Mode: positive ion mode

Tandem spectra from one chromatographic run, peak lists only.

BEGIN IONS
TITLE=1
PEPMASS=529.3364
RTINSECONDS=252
178.8990 10
209.0505 8
293.0320 7
441.1911 7
446.4104 7
456.2522 8
483.9294 8
493.1623 10
527.3051 9
529.3336 100
END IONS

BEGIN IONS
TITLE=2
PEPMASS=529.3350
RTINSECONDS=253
149.0955 6
171.0297 7
171.0866 8
241.1053 7
247.1205 7
251.1293 6
387.8757 6
481.9052 7
527.2121 6
529.3339 100
END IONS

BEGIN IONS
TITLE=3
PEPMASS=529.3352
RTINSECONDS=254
133.0906 7
171.0245 8
215.1260 7
257.0717 11
296.1146 8
383.1550 8
428.9968 8
473.1476 9
493.2974 12
529.3360 100
END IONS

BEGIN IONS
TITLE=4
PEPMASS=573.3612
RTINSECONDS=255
219.0326 9
241.1683 10
251.0428 11
287.0125 10
334.0847 15
393.2310 10
404.7015 12
445.4448 10
536.9862 10
573.3595 100
END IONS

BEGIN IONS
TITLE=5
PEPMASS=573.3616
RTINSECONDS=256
166.0937 6
245.1341 5
246.9191 6
251.0785 7
273.0410 5
414.7168 9
520.9962 8
522.9200 7
571.2865 15
573.3600 100
END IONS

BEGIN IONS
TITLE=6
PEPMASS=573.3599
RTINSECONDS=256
87.0458 6
203.1080 6
341.0416 6
347.0999 7
453.2007 6
457.1706 8
525.2198 6
527.9704 8
571.3267 10
573.3596 100
END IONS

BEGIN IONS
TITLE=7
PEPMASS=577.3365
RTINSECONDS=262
239.1744 18
240.1817 12
344.2993 11
415.8696 12
478.3696 12
519.9863 14
520.0345 12
574.3307 19
575.3196 28
577.3401 100
END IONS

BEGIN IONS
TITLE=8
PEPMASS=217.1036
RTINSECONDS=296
74.9280 5
116.9629 7
118.9724 9
143.0000 7
169.9446 8
182.9927 7
197.1161 11
208.1096 11
210.9326 6
217.1042 100
END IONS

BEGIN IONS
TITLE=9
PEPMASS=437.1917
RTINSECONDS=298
116.9963 10
137.0027 12
183.1000 9
279.9950 12
281.0532 9
358.1574 14
418.0913 11
435.2437 15
435.2718 16
437.1955 100
END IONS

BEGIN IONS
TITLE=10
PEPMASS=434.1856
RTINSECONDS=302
119.0862 100
135.0818 12
166.0397 14
233.0746 12
281.1379 12
300.1115 21
333.1617 8
367.1493 30
415.2119 33
434.1851 10
END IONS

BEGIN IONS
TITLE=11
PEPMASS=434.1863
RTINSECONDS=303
107.0862 8
119.0860 100
135.0790 52
147.0646 9
281.1378 17
300.1131 29
367.1488 54
368.1489 8
415.2126 38
416.2117 13
END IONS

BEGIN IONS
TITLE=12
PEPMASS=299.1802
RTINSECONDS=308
116.9863 8
131.0768 7
139.1095 8
167.1027 10
235.2270 7
238.1681 7
257.0674 8
279.2276 16
281.2177 23
299.1836 100
END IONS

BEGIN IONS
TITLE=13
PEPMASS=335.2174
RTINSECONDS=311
149.0592 7
171.1141 7
258.1029 10
308.1453 9
315.1723 9
316.1644 8
318.6637 10
326.2019 7
331.2039 7
335.2209 100
END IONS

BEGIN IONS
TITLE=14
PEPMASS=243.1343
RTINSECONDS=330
115.0727 9
159.9933 9
196.0457 10
210.0473 11
213.1347 7
214.8557 7
218.9313 9
220.1086 10
225.1818 10
243.1351 100
END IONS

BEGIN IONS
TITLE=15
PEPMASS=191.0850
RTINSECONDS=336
105.0700 4
133.0937 4
146.9916 5
149.0214 4
161.1330 4
163.0530 5
165.0696 7
179.0575 5
187.0263 4
191.0853 100
END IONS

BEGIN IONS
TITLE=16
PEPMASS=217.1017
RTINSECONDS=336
99.0852 11
116.0025 8
132.9647 5
136.0936 8
150.0630 8
151.9773 9
176.9332 6
200.1572 10
217.1042 100
END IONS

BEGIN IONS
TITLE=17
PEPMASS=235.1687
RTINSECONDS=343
123.0740 7
163.0296 7
166.2054 8
177.1041 5
179.1004 16
227.0790 7
235.1712 100
END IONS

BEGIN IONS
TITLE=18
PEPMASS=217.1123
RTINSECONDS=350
128.9529 50
143.0177 100
151.0475 50
186.0103 73
END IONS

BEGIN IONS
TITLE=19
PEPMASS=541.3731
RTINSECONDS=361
79.0542 5
103.0746 5
307.2486 8
312.0703 7
333.1762 7
487.1571 7
538.3241 17
538.8282 7
539.3319 8
541.3683 100
END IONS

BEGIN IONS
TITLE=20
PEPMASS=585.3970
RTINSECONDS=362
254.9899 10
285.2053 9
334.0580 12
401.2059 10
415.2415 12
417.6950 10
567.7440 10
578.8243 11
583.8882 10
585.4025 100
END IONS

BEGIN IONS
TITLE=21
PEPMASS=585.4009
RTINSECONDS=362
169.1037 9
245.2029 11
323.2510 8
326.3232 11
349.2177 9
366.8133 11
466.1206 9
509.3960 10
582.3596 13
585.3927 100
END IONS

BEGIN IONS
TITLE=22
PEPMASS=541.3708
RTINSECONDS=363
127.1102 6
243.9372 8
307.2755 11
411.0746 8
433.1963 6
475.0995 7
498.0333 7
539.3619 19
539.8253 7
541.3687 100
END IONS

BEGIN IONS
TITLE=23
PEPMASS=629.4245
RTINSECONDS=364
121.1016 5
219.0979 7
351.0280 6
385.6706 6
399.2603 7
401.2714 6
447.2394 6
521.1327 5
595.4926 6
629.4241 100
END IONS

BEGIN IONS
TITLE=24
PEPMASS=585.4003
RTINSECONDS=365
123.0484 7
253.0962 6
262.9211 6
380.9548 5
480.8393 7
488.1101 6
516.0848 6
519.6813 6
582.8425 6
585.3950 100
END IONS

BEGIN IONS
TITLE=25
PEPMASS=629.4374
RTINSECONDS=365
146.9916 75
202.9407 83
223.1264 100
257.0981 78
319.2029 89
355.2034 78
559.4912 81
625.0110 92
625.3002 89
627.4128 100
END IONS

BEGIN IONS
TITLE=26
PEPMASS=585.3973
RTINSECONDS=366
83.0846 9
110.9730 8
301.9958 9
307.2639 10
308.2730 9
397.0400 9
424.6520 9
448.2576 10
543.0742 14
585.3895 100
END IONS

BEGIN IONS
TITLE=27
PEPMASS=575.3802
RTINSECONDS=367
155.0946 11
167.0810 11
189.0605 9
205.0361 9
245.1419 10
311.1234 12
506.1674 10
516.1941 10
573.3484 35
575.3746 100
END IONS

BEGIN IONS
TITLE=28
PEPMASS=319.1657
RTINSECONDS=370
137.0241 6
239.0912 7
251.0161 7
263.0726 7
264.0526 6
283.9985 7
287.1503 6
308.1283 6
312.1901 7
319.1701 100
END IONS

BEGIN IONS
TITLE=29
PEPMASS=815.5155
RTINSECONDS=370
178.0899 4
487.2747 4
555.4058 5
567.2916 5
713.0465 4
729.4055 5
729.4507 6
811.4376 5
811.5630 4
815.5141 100
END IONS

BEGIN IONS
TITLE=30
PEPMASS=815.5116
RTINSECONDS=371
89.0593 5
199.0941 6
271.0885 3
334.1863 4
463.2496 4
473.7338 4
729.1071 4
812.5673 8
813.9849 3
815.5139 100
END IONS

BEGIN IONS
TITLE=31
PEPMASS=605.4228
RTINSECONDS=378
81.0726 8
113.0489 8
117.0926 7
161.0113 8
177.1109 7
381.2882 7
536.0621 7
564.0529 7
602.3725 9
605.4292 100
END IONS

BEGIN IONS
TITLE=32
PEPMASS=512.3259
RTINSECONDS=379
89.0606 30
133.0856 13
170.1136 9
199.1284 10
221.1358 8
428.0626 10
497.0593 8
508.3290 9
509.3282 45
512.3214 100
END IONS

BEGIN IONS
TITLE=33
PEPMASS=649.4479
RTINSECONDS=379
267.1653 8
315.1471 8
420.3609 8
493.3231 13
497.7939 9
646.3850 13
646.8925 11
647.3799 9
647.4518 11
649.4519 100
END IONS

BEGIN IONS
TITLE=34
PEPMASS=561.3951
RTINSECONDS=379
113.1307 5
171.1018 5
185.1353 5
189.0109 4
251.0794 5
527.8538 6
533.8194 4
558.9041 5
559.3386 7
561.3997 100
END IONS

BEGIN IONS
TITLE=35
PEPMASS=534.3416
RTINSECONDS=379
89.0619 15
155.1023 12
189.0298 10
193.0342 10
302.7127 10
335.1278 10
506.0518 11
531.3826 60
532.3981 24
534.3397 100
END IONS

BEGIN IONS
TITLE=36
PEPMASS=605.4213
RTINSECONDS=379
145.0795 6
199.1231 5
233.9988 6
281.0104 6
519.8116 5
573.8499 5
601.8459 6
602.3611 14
603.3168 7
605.4275 100
END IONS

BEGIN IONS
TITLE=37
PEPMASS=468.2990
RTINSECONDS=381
74.9753 10
109.0975 12
164.1081 12
255.2046 11
421.4667 16
439.0091 15
443.7710 13
455.2383 11
466.2954 18
468.2941 100
END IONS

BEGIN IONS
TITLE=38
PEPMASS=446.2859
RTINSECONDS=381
80.0529 7
89.0613 11
107.0834 7
221.1324 10
422.4028 8
429.2706 7
443.3350 19
443.7694 11
444.3342 21
446.2874 100
END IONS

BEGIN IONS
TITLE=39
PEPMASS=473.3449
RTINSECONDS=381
133.0901 8
227.1553 6
291.1074 5
295.1646 5
373.2111 9
388.7205 5
406.3521 6
406.4856 5
471.2923 6
473.3474 100
END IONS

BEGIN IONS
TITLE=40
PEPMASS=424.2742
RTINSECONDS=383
89.0601 5
124.0798 5
132.0441 7
195.1244 5
213.2188 6
329.1852 5
349.1945 6
379.2456 6
394.9989 6
424.2720 100
END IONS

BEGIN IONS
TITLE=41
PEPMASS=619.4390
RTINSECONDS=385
245.9337 7
269.9362 6
287.9476 7
289.9439 8
393.9699 6
413.9771 6
475.9924 8
540.0054 20
558.0170 8
619.4390 100
END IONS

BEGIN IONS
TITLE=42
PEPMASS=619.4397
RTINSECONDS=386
245.9370 9
247.9319 7
287.9432 6
393.9680 6
415.9723 8
455.9880 5
475.9950 10
540.0057 20
558.0185 6
619.4388 100
END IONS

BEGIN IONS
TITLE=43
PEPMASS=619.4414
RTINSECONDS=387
243.9424 4
269.9387 5
331.9517 4
393.9734 6
455.9826 4
475.9914 6
477.9887 8
540.0056 15
558.0169 7
619.4406 100
END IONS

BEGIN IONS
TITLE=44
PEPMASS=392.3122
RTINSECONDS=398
97.1058 6
121.0999 6
133.0887 8
234.0757 6
236.9330 6
273.0782 6
371.7692 7
377.3297 14
390.2124 6
392.3164 100
END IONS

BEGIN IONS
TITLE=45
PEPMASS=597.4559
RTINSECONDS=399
89.0610 84
131.0714 16
133.0853 100
183.2085 24
221.1378 43
265.1648 17
315.2856 22
415.2541 66
416.2554 26
597.4616 79
END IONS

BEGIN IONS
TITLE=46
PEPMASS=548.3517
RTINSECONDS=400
89.0581 9
177.1108 6
221.1369 5
423.0904 5
465.2494 5
504.3368 5
539.3069 9
545.4036 100
546.4047 16
548.3585 73
END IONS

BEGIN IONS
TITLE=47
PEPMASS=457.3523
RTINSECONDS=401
119.0808 7
133.1090 8
155.0969 9
177.1087 12
211.1136 8
229.1499 12
285.1898 7
365.1479 8
455.3505 12
457.3483 100
END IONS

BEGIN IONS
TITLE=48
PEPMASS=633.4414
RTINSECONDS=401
87.0757 4
177.1103 4
283.1613 4
309.8393 4
562.9725 3
566.0198 4
569.3286 6
627.4399 4
631.4320 4
633.4497 100
END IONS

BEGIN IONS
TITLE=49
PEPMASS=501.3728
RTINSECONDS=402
177.1113 7
243.1617 5
250.1889 5
325.2799 5
443.3378 8
470.2714 5
485.3917 7
493.3352 6
499.3739 8
501.3744 100
END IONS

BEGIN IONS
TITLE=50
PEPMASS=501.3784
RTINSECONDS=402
81.0712 6
89.0592 9
123.1173 7
131.1082 6
145.0478 5
156.9603 6
243.1190 6
362.2282 6
499.3499 12
501.3712 100
END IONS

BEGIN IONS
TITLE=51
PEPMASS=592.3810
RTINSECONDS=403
133.0850 9
283.1764 7
333.1861 7
397.8503 5
409.3292 8
410.3559 6
589.1116 7
589.4291 100
590.4304 26
592.3771 98
END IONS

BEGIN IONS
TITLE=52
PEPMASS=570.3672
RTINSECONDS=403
89.0612 25
133.0892 16
177.1117 15
221.1406 10
371.2201 8
553.4235 19
554.4448 10
568.3549 9
568.3877 9
570.3650 100
END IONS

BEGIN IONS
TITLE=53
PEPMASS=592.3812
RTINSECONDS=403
155.1007 7
177.1164 7
233.0758 5
395.3672 6
409.3494 6
413.3854 6
469.2743 5
589.4249 59
590.4290 28
592.3795 100
END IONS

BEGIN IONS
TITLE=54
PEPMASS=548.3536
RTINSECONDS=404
89.0605 12
133.0850 12
177.1114 9
232.1280 5
301.2112 4
545.4026 66
545.8550 6
546.3416 5
546.4034 37
548.3517 100
END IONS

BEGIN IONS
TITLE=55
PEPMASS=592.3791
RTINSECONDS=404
99.1220 3
215.1314 4
228.1433 4
322.0949 4
419.2126 3
571.3012 3
589.4266 46
589.8799 3
590.4327 27
592.3776 100
END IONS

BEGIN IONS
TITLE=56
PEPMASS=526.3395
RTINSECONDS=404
87.0832 11
89.0601 16
133.0848 19
177.1078 8
327.1971 14
371.2202 9
486.0774 8
509.3924 11
523.8415 9
526.3392 100
END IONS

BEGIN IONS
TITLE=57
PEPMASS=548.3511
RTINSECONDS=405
87.0452 4
89.0617 8
133.0859 15
177.1142 4
206.1276 5
221.1364 5
545.2984 4
545.4031 69
546.3977 26
548.3542 100
END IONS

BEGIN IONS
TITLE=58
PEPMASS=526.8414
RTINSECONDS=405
89.0704 11
99.1176 12
133.0832 11
155.0981 10
177.1091 10
178.1103 7
225.0366 7
327.1967 8
525.3269 12
526.8403 100
END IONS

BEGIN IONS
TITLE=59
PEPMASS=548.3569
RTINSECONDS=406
89.0625 4
133.0844 6
134.0890 6
315.2909 4
330.2484 4
510.8752 5
545.4003 70
545.8684 4
546.3983 16
548.3552 100
END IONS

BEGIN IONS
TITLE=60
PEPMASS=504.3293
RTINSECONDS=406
89.0588 10
133.0842 6
177.1103 13
206.1304 5
327.2020 6
360.2369 5
479.3129 8
501.3753 46
502.3851 32
504.3291 100
END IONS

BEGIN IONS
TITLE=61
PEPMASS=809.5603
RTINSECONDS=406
276.0654 3
315.0876 3
377.1946 3
481.2867 3
750.4186 4
792.4141 3
806.4093 4
806.5778 5
807.5322 4
809.5602 100
END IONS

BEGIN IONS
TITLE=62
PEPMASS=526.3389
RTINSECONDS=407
89.0609 13
111.0772 6
133.0844 16
166.0899 4
167.0210 4
177.1079 5
508.3116 6
509.4033 14
523.3315 10
526.3441 100
END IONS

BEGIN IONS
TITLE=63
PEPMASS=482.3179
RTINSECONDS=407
86.1036 4
89.0604 11
113.0583 4
133.0867 10
283.1760 6
283.2067 4
328.2229 5
465.3776 9
479.3018 9
482.3138 100
END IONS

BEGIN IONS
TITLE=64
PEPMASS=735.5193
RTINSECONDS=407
87.0481 5
271.3095 4
587.2676 5
724.7592 5
730.4613 4
731.9670 17
732.4626 10
733.4659 4
733.9617 4
735.5206 100
END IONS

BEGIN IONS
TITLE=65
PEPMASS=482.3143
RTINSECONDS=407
85.1013 9
89.0618 6
133.0866 5
283.1680 4
336.1777 4
395.2160 6
465.3765 8
466.3847 4
479.3155 9
482.3124 100
END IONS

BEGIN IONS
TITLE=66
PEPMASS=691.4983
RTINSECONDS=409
184.0733 5
287.1858 4
412.2203 6
423.0294 3
459.7153 4
687.9470 23
688.4346 6
688.9121 4
689.4467 5
691.4918 100
END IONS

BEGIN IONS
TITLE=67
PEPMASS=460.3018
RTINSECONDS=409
167.0510 7
223.0658 12
225.0405 13
299.0600 10
395.2061 8
457.3113 18
457.3509 32
457.7994 10
458.3527 24
460.3030 100
END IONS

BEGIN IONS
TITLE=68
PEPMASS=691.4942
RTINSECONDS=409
89.0581 6
221.1327 4
437.1019 4
617.4423 4
652.4086 4
687.9377 14
688.4440 16
688.9476 7
689.4771 5
691.4976 100
END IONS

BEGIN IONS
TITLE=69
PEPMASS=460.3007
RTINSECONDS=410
89.0619 4
133.0911 4
177.1148 7
183.2095 4
225.0382 6
227.0260 3
457.2907 5
457.3502 15
458.3522 15
460.3007 100
END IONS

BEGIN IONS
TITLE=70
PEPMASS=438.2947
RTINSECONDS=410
87.0435 65
89.0557 53
133.0923 100
177.1131 49
181.0999 47
216.1739 51
283.1682 47
340.2833 84
421.3513 65
428.7148 51
END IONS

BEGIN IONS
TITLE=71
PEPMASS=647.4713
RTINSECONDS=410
133.0861 4
177.1104 4
643.3996 4
643.9144 20
644.0060 5
644.4223 24
644.9215 11
645.0148 6
645.4171 5
647.4697 100
END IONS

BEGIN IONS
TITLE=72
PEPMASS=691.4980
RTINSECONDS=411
155.1048 5
474.2949 2
614.2886 3
687.4448 3
687.9375 12
688.4453 14
688.9399 5
689.4153 4
689.4708 6
691.4944 100
END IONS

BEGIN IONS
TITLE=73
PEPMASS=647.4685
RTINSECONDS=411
133.0845 5
384.0518 4
643.9164 35
644.0099 6
644.4189 11
644.9182 4
645.0137 5
645.4169 6
645.4755 4
647.4703 100
END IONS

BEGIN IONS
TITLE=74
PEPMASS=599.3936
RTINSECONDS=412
85.1023 4
89.0607 13
133.0883 7
255.2009 4
255.2625 3
415.2483 4
596.8967 3
597.4053 10
597.8700 4
599.3885 100
END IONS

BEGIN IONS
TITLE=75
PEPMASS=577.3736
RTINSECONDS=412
89.0609 13
133.0909 7
177.1156 6
397.3481 14
398.3520 11
415.3595 6
574.8566 6
574.9055 9
575.4128 15
577.3766 100
END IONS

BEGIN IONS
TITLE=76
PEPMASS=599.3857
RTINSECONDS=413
87.0454 4
89.0601 10
133.0853 5
177.1064 7
261.1401 4
271.2589 5
512.3394 4
562.3419 4
589.4023 4
599.3909 100
END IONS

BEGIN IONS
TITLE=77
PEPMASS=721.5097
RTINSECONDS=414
119.0866 1
262.9821 1
305.7336 2
327.2307 1
391.7545 1
482.8414 2
690.4656 1
719.4079 3
719.4833 2
721.5081 100
END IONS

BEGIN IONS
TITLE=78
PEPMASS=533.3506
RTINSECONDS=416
89.0617 6
133.0847 4
207.0704 3
278.2473 2
330.2363 3
440.7531 3
530.6864 3
530.8418 3
531.3401 6
533.3482 100
END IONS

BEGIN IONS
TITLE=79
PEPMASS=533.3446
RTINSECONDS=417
89.0560 5
177.1112 10
188.1015 4
195.1262 3
427.2628 3
530.3322 7
530.8375 4
531.3269 5
531.3818 13
533.3471 100
END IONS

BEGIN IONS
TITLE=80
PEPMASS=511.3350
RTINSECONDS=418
90.0631 3
103.0760 3
177.1080 5
474.6856 3
475.3179 3
477.2639 4
508.3192 6
509.3119 5
509.3928 4
511.3346 100
END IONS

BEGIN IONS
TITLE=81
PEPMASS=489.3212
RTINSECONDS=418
177.1113 8
439.5158 3
445.3460 4
468.2879 4
478.3382 3
486.2970 5
487.3105 3
487.3656 6
487.8149 6
489.3212 100
END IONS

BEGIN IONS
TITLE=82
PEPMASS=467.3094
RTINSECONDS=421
115.0368 4
162.1071 4
308.2255 4
433.3538 3
451.2504 5
452.2437 3
455.8798 4
456.3223 3
464.7969 6
467.3072 100
END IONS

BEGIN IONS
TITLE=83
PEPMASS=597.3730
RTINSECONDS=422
89.0609 13
111.1261 5
133.0878 10
265.1608 5
309.2821 18
515.3185 4
594.3651 11
594.9120 5
595.3527 6
597.3710 100
END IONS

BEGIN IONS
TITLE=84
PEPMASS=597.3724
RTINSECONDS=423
89.0600 5
133.0868 7
153.0846 5
177.1116 5
309.2798 24
310.2783 10
311.2766 5
374.7630 9
595.3554 9
597.3729 100
END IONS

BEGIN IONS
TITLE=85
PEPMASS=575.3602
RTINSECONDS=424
89.0600 12
90.0630 5
133.0852 21
134.0870 6
309.2783 20
359.2327 5
572.8605 11
573.3689 16
573.4148 16
575.3571 100
END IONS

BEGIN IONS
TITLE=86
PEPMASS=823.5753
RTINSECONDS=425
135.1149 3
199.0115 2
408.1081 2
544.2285 2
642.8960 2
737.4407 2
819.5552 5
820.5436 6
821.5455 2
823.5753 100
END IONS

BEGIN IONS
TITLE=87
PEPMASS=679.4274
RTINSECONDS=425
283.2639 9
677.0980 2
677.3751 3
677.4826 100
679.4273 29
END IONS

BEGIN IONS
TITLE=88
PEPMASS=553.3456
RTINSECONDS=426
89.0604 7
131.0655 4
188.1015 7
284.0207 4
309.2788 31
330.2398 7
371.7219 4
550.8334 5
551.3814 6
553.3454 100
END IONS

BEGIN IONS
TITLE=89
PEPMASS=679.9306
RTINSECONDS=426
85.1016 6
87.0794 3
283.2672 11
315.0497 3
590.4069 3
646.3553 3
665.6096 3
676.7336 2
676.9490 3
677.4824 100
END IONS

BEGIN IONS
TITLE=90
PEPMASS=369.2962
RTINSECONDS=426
88.0743 6
116.0684 13
293.2809 7
295.2308 6
298.1325 6
317.1997 7
325.3979 12
351.1998 6
358.0135 7
369.2932 100
END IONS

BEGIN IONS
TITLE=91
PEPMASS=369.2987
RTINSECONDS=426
106.0851 6
115.9604 7
116.0678 8
144.1328 16
169.9856 9
242.8382 9
280.0295 8
320.2484 8
349.1355 8
369.2964 100
END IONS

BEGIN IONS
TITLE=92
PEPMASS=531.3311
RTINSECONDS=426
109.1100 6
127.0760 7
155.0967 6
216.1156 6
285.3000 6
309.2726 14
310.2764 7
494.2607 6
529.3699 27
531.3281 100
END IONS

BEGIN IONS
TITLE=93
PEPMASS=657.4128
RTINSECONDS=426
89.0647 6
103.0808 5
133.0821 6
217.1089 6
283.2630 14
589.4376 5
652.4296 6
654.9308 9
655.4456 9
657.4134 100
END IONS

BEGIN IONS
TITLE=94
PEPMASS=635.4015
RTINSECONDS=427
133.0872 3
283.2642 9
284.2570 3
467.7258 3
625.8860 3
632.3922 5
632.4446 4
632.9246 4
633.4542 100
635.4010 36
END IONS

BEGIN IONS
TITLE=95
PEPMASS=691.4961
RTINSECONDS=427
87.0442 2
189.1064 2
243.1184 1
283.2704 2
301.1312 2
341.2290 2
344.2717 2
344.7558 2
618.2457 2
691.4976 100
END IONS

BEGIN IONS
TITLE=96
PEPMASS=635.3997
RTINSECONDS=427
133.0848 8
233.0798 3
283.2610 12
284.2636 4
337.7705 4
409.3506 3
632.4221 4
633.1637 4
633.4525 100
635.3990 47
END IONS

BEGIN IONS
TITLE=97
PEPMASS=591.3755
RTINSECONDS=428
133.0861 3
283.2627 10
284.2700 2
411.3656 31
412.3640 3
413.3647 4
429.3768 3
588.3563 2
589.4280 100
591.3721 31
END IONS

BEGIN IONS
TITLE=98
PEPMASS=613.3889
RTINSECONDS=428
85.1003 6
283.2587 24
371.2101 6
442.2701 6
529.7111 6
573.7352 6
577.3557 6
610.3935 9
611.4129 19
613.3854 100
END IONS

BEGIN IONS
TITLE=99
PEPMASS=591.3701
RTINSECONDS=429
81.0646 4
133.0867 6
283.2689 3
313.6919 4
411.3658 24
412.3637 7
429.3619 4
562.3702 6
589.4288 100
591.3724 75
END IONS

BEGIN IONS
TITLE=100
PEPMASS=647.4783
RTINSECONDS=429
283.2587 3
309.2754 3
311.1943 2
421.2267 2
594.9131 2
644.0116 3
644.4247 3
645.2268 3
645.5292 2
647.4697 100
END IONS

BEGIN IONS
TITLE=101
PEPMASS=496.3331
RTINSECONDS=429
80.9510 5
89.0595 5
103.0712 5
133.0869 21
138.0321 5
151.1037 4
278.1353 6
479.3856 10
494.3348 6
496.3300 100
END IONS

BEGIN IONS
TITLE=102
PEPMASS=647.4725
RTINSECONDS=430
130.0928 1
210.1556 1
284.2797 2
288.1722 1
463.9131 2
643.9117 2
644.0038 2
644.4535 2
645.3859 2
647.4712 100
END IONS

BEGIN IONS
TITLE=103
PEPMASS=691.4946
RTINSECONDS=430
135.0779 2
204.1015 2
221.1345 2
657.4167 1
687.4556 2
688.4547 3
689.4753 5
689.5343 2
689.9108 2
691.4953 100
END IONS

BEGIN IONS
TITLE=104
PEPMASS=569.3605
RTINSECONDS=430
133.0850 12
283.2628 44
284.2735 14
409.2463 9
525.7952 9
548.3326 12
561.3959 10
567.3807 13
567.4832 15
569.3605 100
END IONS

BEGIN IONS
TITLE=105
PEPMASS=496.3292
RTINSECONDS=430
85.1020 5
89.0598 10
179.1096 6
199.0888 5
255.0245 6
373.2964 5
475.2938 7
479.3941 9
486.3679 6
496.3306 100
END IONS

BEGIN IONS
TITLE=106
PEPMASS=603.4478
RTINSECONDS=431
90.9781 3
133.9574 2
200.1310 3
285.7089 3
305.1697 3
375.1567 2
493.3318 3
565.3465 2
599.9036 3
603.4470 100
END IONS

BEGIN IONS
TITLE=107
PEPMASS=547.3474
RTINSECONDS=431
89.0584 21
133.0839 29
221.1366 8
273.1398 8
275.1988 7
283.2596 14
373.7604 7
545.2989 9
545.3997 100
547.3461 75
END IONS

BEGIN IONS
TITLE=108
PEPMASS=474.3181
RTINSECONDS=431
89.0609 24
133.0827 29
188.0912 13
415.2421 14
460.0587 13
471.2127 12
471.3556 54
472.3284 16
472.3787 26
474.3166 100
END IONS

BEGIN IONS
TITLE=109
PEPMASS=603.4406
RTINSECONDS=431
85.0653 2
269.0320 2
323.2422 3
583.3198 2
595.3865 2
599.4224 3
600.3543 2
600.4203 3
601.9348 2
603.4447 100
END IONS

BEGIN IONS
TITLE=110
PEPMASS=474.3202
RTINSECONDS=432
99.1145 13
133.0847 11
151.0833 9
271.2807 10
309.2787 12
435.2309 11
471.3400 14
471.8040 15
472.3578 18
474.3207 100
END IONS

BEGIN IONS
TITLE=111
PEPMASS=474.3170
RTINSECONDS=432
89.0581 12
99.0830 7
133.0846 7
163.0304 7
453.3330 8
471.3292 16
471.3620 36
472.3771 10
472.7886 7
474.3179 100
END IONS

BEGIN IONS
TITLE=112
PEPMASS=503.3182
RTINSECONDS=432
85.1000 7
133.0858 9
183.2155 7
283.2607 10
377.2193 8
415.2585 8
482.1304 7
501.3731 83
501.8088 9
503.3198 100
END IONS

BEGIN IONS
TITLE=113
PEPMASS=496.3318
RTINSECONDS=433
83.0843 4
89.0634 5
131.1078 5
175.0731 4
177.1154 9
235.2425 5
286.7065 5
391.3501 5
493.2943 12
496.3325 100
END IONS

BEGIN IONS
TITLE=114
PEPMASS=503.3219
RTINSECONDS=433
127.1488 9
209.1523 9
227.2346 12
283.2652 13
310.3025 10
329.7136 9
500.2907 12
501.3679 100
501.4266 10
503.3192 88
END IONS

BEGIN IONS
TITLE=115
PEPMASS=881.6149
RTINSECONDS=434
193.1664 4
269.1760 3
377.7410 5
416.8206 3
530.3500 3
628.4021 4
654.8707 4
821.6083 3
852.5472 3
881.6177 100
END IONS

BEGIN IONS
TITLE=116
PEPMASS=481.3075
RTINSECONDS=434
133.0870 14
184.1273 12
283.2570 25
306.1461 10
443.3591 21
461.3585 11
466.6788 11
478.3397 9
479.3462 10
481.3084 100
END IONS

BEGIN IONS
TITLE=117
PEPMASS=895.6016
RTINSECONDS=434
116.0725 3
297.1270 3
304.8868 3
483.2183 3
779.5455 3
810.5073 3
891.5534 3
892.5734 14
893.5652 6
895.5995 100
END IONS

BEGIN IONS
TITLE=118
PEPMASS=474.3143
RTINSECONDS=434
87.0775 51
166.0874 47
177.1219 76
309.2911 47
402.6770 47
471.2553 44
471.3243 58
471.3546 73
472.3386 76
472.3629 100
END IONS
